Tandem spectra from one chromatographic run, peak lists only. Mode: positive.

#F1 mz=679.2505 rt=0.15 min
337.1041 55
338.1096 10
365.1368 100
366.1407 25

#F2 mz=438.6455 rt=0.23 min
126.0556 20
138.0551 100
139.0578 10
143.0194 9
144.0659 29
161.0290 20
168.0664 30
169.0343 9
186.0759 23
187.0440 14
197.0295 8
203.0393 13
204.0859 27
215.0399 8
245.0505 43
246.0554 12
263.0602 44
264.0636 10
286.0762 10
305.0713 18
366.1382 9
383.1028 8

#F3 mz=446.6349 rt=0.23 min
126.0551 21
138.0551 68
144.0665 13
158.9966 15
168.0648 28
170.9977 6
177.0081 10
186.0757 28
189.0071 11
191.0394 6
204.0868 25
219.0186 13
237.0313 7
261.0276 32
272.0689 8
279.0383 100
280.0431 10
284.0778 5
297.0474 6
321.0497 20
365.1024 6
366.1392 13

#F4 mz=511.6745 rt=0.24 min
138.0548 5
204.0867 3
331.0992 4
347.0952 4
365.1054 100
366.1091 14

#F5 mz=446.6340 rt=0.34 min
86.0984 8
126.0543 23
138.0549 62
144.0658 8
149.0601 12
158.9984 9
168.0654 15
177.0054 10
186.0764 22
189.0051 10
191.0383 7
200.0446 7
203.0210 12
204.0850 29
219.0174 16
237.0287 8
261.0279 27
279.0381 100
280.0430 11
321.0468 12
338.1117 12
366.1373 15

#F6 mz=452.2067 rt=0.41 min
105.0316 3
121.0647 100
122.0682 12
138.0922 19
139.0947 4
140.0687 5

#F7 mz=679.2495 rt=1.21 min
337.1054 48
338.1056 11
339.1117 3
365.1365 100
366.1409 23

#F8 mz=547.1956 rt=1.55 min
149.0582 4
233.0777 15
334.0974 3
337.1042 100
338.1073 21

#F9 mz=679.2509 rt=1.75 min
337.1059 57
338.1085 14
365.1361 100
366.1389 17
367.1406 3

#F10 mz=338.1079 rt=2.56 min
105.0340 18
121.0644 100
122.0697 22
131.0050 15
149.0130 21
151.0096 15
169.0157 20
201.1010 44
219.1142 53
220.1170 15
338.1076 85

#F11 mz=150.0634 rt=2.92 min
77.0400 23
95.0497 31
105.0359 100
106.0344 4
106.0494 5

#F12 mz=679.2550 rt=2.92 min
337.1050 51
338.1086 7
365.1361 100
366.1398 23

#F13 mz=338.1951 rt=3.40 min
91.0553 4
93.0713 6
97.0768 26
103.0547 8
121.0651 100
122.0689 9
217.1336 80
218.1366 13
338.1952 23

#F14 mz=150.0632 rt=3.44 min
77.0400 19
95.0500 24
96.0533 4
105.0357 100
106.0392 8

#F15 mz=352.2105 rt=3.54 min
91.0553 4
93.0706 5
103.0546 9
111.0923 35
121.0652 100
122.0689 11
231.1494 98
232.1527 19
352.2108 46

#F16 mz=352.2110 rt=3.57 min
93.0697 6
103.0550 9
105.0453 3
111.0924 32
121.0652 100
122.0691 8
231.1496 84
232.1527 17
352.2102 38

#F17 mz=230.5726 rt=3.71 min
77.0399 6
95.0502 11
105.0345 100
106.0377 11
149.0603 54
150.0627 9
160.9916 16
163.0284 5
179.0019 30
181.0381 4
197.0122 53
198.0151 5
215.0231 76
216.0271 6

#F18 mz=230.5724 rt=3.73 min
77.0397 10
95.0504 10
105.0347 100
106.0389 11
145.0192 3
149.0603 55
150.0627 4
160.9919 15
163.0293 7
179.0024 24
181.0407 3
197.0135 49
198.0159 4
215.0226 65
216.0270 6

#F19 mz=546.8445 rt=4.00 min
133.0862 5
233.0800 17
337.1057 100
338.1103 20
339.1086 4

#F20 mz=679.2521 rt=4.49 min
337.1053 47
338.1078 11
365.1372 100
366.1397 24
367.1409 3
367.1773 6
385.1905 4
462.2707 4

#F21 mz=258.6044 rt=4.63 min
105.0347 100
106.0387 5
112.9932 4
131.0017 4
160.9929 15
162.1132 4
163.0760 24
164.0796 6
179.0025 36
189.0435 4
191.0607 6
197.0126 59
198.0155 3
207.0543 3
215.0228 89
216.0260 10
233.0336 7

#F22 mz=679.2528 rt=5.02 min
247.0859 3
337.1061 45
338.1097 15
365.1375 100
366.1408 19

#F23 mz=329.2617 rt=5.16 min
105.0346 28
121.0296 21
121.0651 16
149.0607 100
150.0653 4
165.0555 19
209.2025 29
210.2083 4
329.2616 33

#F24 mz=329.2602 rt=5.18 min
105.0352 29
121.0291 10
121.0664 8
149.0112 3
149.0604 100
150.0632 5
165.0550 10
209.2018 6
215.0238 4
329.2596 7

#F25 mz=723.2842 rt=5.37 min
337.1075 12
409.1638 100
410.1683 22
411.1745 5

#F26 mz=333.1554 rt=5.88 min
105.0352 34
149.0605 100
150.0643 13
197.0140 5
215.0247 6

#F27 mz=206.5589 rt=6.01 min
56.9695 3
77.0414 13
95.0500 28
105.0355 100
117.0028 6
150.9864 12
160.9929 23
168.9965 4
179.0032 33
180.0046 4
197.0135 80
198.0173 7

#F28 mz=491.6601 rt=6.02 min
105.0348 37
106.0384 3
149.0610 61
150.0642 6
179.0026 4
197.0136 7
215.0244 9
267.0558 6
285.0664 8
334.0993 100
335.1022 12
345.0671 3
371.0837 12
389.0943 9
475.1106 28
476.1141 8

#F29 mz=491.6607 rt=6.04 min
105.0349 50
106.0380 5
149.0610 75
150.0643 8
179.0032 6
197.0138 9
215.0246 13
267.0561 8
285.0669 11
334.0994 100
335.1021 12
345.0670 4
371.0835 14
372.0862 3
389.0946 10
475.1111 33
476.1137 9

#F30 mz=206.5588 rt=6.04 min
77.0404 10
95.0510 28
105.0352 100
106.0400 8
117.0042 9
121.0686 4
150.9845 10
160.9908 21
168.9929 4
179.0021 61
180.0054 6
197.0135 96

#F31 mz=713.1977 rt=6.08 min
149.0609 4
267.0576 3
285.0656 5
337.1101 5
371.0823 5
389.0949 5
399.0788 100
400.0835 20
401.0863 4
417.0892 58
418.0926 12

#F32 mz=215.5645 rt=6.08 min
77.0419 14
95.0504 23
105.0354 87
106.0498 4
117.0028 5
160.9933 24
179.0028 38
180.0030 4
197.0137 100
198.0150 6

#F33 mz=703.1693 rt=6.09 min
149.0608 6
215.0252 4
285.0663 5
371.0827 3
389.0494 17
391.0476 5
407.0598 100
408.0628 21
409.0579 28
410.0599 5

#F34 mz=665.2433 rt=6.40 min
285.0714 4
337.1071 79
338.1120 16
351.1237 100
352.1280 25
353.1252 4
371.2140 4
389.0501 7
391.0494 3
407.0595 24
409.0573 8
622.0323 7
625.3448 5
643.3625 3

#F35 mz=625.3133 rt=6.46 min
329.2019 4
477.9935 4
540.0124 11
558.0219 4
622.0349 100
623.0375 25
625.3126 3

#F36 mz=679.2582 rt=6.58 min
337.1081 100
338.1117 19
365.1397 62
366.1432 15

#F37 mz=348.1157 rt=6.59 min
95.0500 7
105.0350 100
106.0375 8
149.0621 32
160.9933 5
163.0761 9
179.0034 13
197.0126 21
215.0249 32
345.0706 5

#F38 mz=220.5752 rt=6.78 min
95.0508 15
105.0370 73
106.0381 11
150.9864 14
160.9934 17
163.0782 5
168.9976 6
179.0026 38
180.0055 7
197.0142 57
215.0247 100
216.0277 6

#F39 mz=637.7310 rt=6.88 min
89.0617 61
121.0646 17
124.0830 21
133.0876 86
144.0791 53
147.0791 15
165.0896 14
166.0913 28
177.1144 67
188.1058 34
210.1201 29
247.2083 52
291.2350 31
319.1996 29
337.1090 25
337.2087 100
355.2190 85
356.2228 14
363.1760 15
407.2053 28
451.2347 51
495.2635 32

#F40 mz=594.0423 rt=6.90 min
89.0619 70
102.0694 18
121.0660 60
124.0832 20
133.0880 100
144.0793 31
146.0946 16
147.0820 22
165.0934 24
166.0915 31
177.1139 46
221.1403 37
247.2086 57
251.0803 18
291.2346 40
363.1792 15
407.2091 43
451.2365 57
452.2385 19
495.2669 26
569.3196 15

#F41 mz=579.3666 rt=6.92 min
89.0621 57
117.0928 15
121.0658 35
133.0874 100
144.0791 47
147.0809 17
165.0916 16
166.0916 30
177.1142 64
188.1060 15
210.1211 16
247.2080 55
248.2100 14
251.0844 14
291.2370 29
363.1831 20
407.2082 45
451.2372 50
452.2390 16
495.2647 24
539.2860 18
569.3169 14

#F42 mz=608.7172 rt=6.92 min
89.0612 47
121.0658 31
133.0874 100
144.0787 50
147.0818 16
165.0975 20
166.0938 34
175.0952 15
177.1148 51
188.1063 15
232.1374 16
247.2092 36
291.2338 27
363.1831 23
407.2055 33
451.2412 29
495.2610 25
496.2735 15
571.3264 20
605.4277 59
606.4355 36

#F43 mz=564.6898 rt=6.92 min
85.1040 17
89.0616 57
102.0694 26
121.0662 50
124.0811 18
133.0868 100
144.0796 36
147.0826 15
149.0967 17
165.0929 20
166.0921 45
177.1145 51
247.2092 64
291.2332 30
363.1828 24
407.2095 50
419.2285 15
451.2318 57
495.2612 28
539.2867 15
561.4053 53
562.4085 25

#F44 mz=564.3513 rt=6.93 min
85.1041 20
89.0606 76
102.0688 17
121.0666 52
133.0874 95
144.0783 44
147.0832 38
165.0931 18
166.0921 25
177.1141 55
188.1056 20
207.0564 16
221.1413 19
247.2082 51
291.2343 43
363.1833 21
407.2082 46
451.2361 64
495.2617 34
539.2953 16
561.4015 100
562.4022 43

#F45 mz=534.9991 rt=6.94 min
73.0319 18
89.0627 73
121.0660 65
124.0810 21
133.0871 100
144.0806 26
147.0834 23
165.0921 27
166.0922 18
177.1148 70
221.1388 18
240.1164 22
247.2090 58
248.2100 24
251.0853 27
277.0982 30
291.2365 24
337.2074 44
355.2125 17
407.2078 48
451.2365 51
495.2610 24

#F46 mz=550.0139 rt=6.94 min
89.0608 93
121.0661 74
133.0871 100
144.0779 39
147.0813 28
165.0912 21
166.0908 27
174.0741 21
177.1136 75
221.1401 25
233.0732 21
247.2072 62
248.2107 21
251.0842 24
285.0688 21
291.2336 39
337.1095 62
363.1831 26
407.2078 63
451.2340 50
452.2465 26
495.2634 32

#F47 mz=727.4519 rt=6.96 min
85.1039 2
89.0617 6
102.0679 2
121.0655 3
133.0880 12
144.0795 4
165.0924 2
166.0931 3
177.1142 8
188.1068 2
221.1411 2
247.2082 8
291.2360 6
292.2411 2
363.1853 2
407.2090 3
451.2367 3
495.2624 3
724.4379 7
724.9454 5
725.4426 3
727.4468 100

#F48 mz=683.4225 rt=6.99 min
89.0614 5
121.0673 4
133.0879 9
144.0793 4
147.0829 2
165.0946 2
166.0931 3
177.1148 3
188.1064 2
247.2091 6
291.2341 4
337.1091 3
338.1149 3
365.1412 6
366.1429 5
407.2105 4
451.2341 2
495.2648 1
680.4104 7
680.9124 6
681.4165 3
683.4195 100

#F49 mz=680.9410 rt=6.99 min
85.1034 5
89.0621 16
121.0661 10
133.0878 25
144.0796 9
147.0833 5
165.0933 6
166.0938 4
177.1151 19
188.1061 7
210.1211 5
221.1403 4
247.2088 23
291.2364 15
337.1097 52
338.1107 10
365.1415 100
366.1448 17
367.1451 4
407.2083 7
451.2382 7
495.2683 5

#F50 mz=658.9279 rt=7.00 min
85.1033 15
87.0464 12
89.0619 57
102.0698 11
121.0664 23
124.0817 13
133.0878 100
144.0793 32
147.0822 15
165.0928 21
166.0947 16
177.1149 43
188.1087 17
210.1218 13
221.1420 16
247.2094 83
248.2143 10
291.2365 39
363.1866 11
407.2096 22
451.2382 24
495.2618 16

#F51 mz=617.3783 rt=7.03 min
89.0614 2
121.0666 2
133.0877 7
177.1138 4
247.2089 4
291.2356 3
331.9597 4
337.1111 3
351.9603 2
393.9760 4
413.9808 5
415.9771 6
451.2356 4
455.9948 6
476.0009 7
477.9941 12
540.0132 35
558.0218 11
614.3694 10
614.8713 8
615.3707 3
617.3777 100

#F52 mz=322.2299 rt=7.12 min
84.0173 4
90.0172 7
93.0215 20
99.0221 15
112.0298 54
112.9914 5
119.0017 3
121.0356 12
131.0037 38
149.0137 73
167.0240 48
217.1270 4
223.0509 51
267.1664 10
285.1754 26
303.1859 100
304.1880 19
305.1872 3

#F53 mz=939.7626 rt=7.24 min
339.2234 6
357.2349 29
358.2372 5
375.2455 18
376.2479 4
639.4932 100
640.4963 37
641.4814 13
642.4759 4

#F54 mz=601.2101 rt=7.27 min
89.0630 3
133.0864 7
149.0571 2
163.0780 3
167.1404 2
177.1146 5
233.0798 24
234.0844 4
247.2438 3
265.2556 9
283.2674 6
337.1060 3
341.3099 2
365.1393 3
381.0977 29
382.1035 7
407.0616 6
409.1340 2
479.1729 12
480.1714 5
598.5035 2
601.2103 100

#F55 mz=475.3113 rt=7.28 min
89.0622 3
133.0892 3
450.7959 3
472.3051 21
472.8012 14
473.2570 5
473.3500 100
475.3117 61

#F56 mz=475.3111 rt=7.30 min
87.0444 4
89.0598 5
133.0883 5
149.0603 4
177.1138 4
215.0291 4
339.2304 4
472.3008 24
472.8044 25
473.2568 6
473.3492 100
475.3111 81

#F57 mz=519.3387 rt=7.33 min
89.0609 11
131.0031 3
133.0873 7
144.0781 3
311.1905 4
329.2000 4
516.3279 16
516.8322 8
517.3742 26
519.3373 100

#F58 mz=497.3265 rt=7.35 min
89.0614 6
133.0878 10
144.0800 2
177.1107 5
311.1907 8
329.2030 7
333.1891 4
334.0920 4
494.3166 11
494.8190 17
495.3175 3
497.3251 100

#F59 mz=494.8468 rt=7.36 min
89.0608 35
103.0414 27
133.0862 64
149.0614 25
177.1122 32
289.1660 26
311.1920 100
329.2030 40
333.1904 41

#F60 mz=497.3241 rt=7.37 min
71.0887 4
89.0606 8
133.0882 8
144.0791 8
149.0607 5
177.1149 4
311.1900 23
329.2027 10
334.1027 4
443.3405 3
494.3118 27
494.8122 19
495.3335 4
497.3257 100

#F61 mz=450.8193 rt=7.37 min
89.0620 100
133.0861 65
149.0621 33
177.1151 60
233.0678 30
251.0830 53
285.0645 41
385.3185 46
407.0626 79
428.2726 30

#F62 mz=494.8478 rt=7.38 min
105.0354 29
133.0876 100
149.0597 33
177.1135 31
285.0627 32
293.1773 34
311.1930 95
329.2016 49
492.3090 29

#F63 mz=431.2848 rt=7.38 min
215.0226 4
428.2737 17
428.7770 13
429.2450 6
429.3221 100
431.2848 21

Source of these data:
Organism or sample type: Homo sapiens
MS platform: maXis
Preparation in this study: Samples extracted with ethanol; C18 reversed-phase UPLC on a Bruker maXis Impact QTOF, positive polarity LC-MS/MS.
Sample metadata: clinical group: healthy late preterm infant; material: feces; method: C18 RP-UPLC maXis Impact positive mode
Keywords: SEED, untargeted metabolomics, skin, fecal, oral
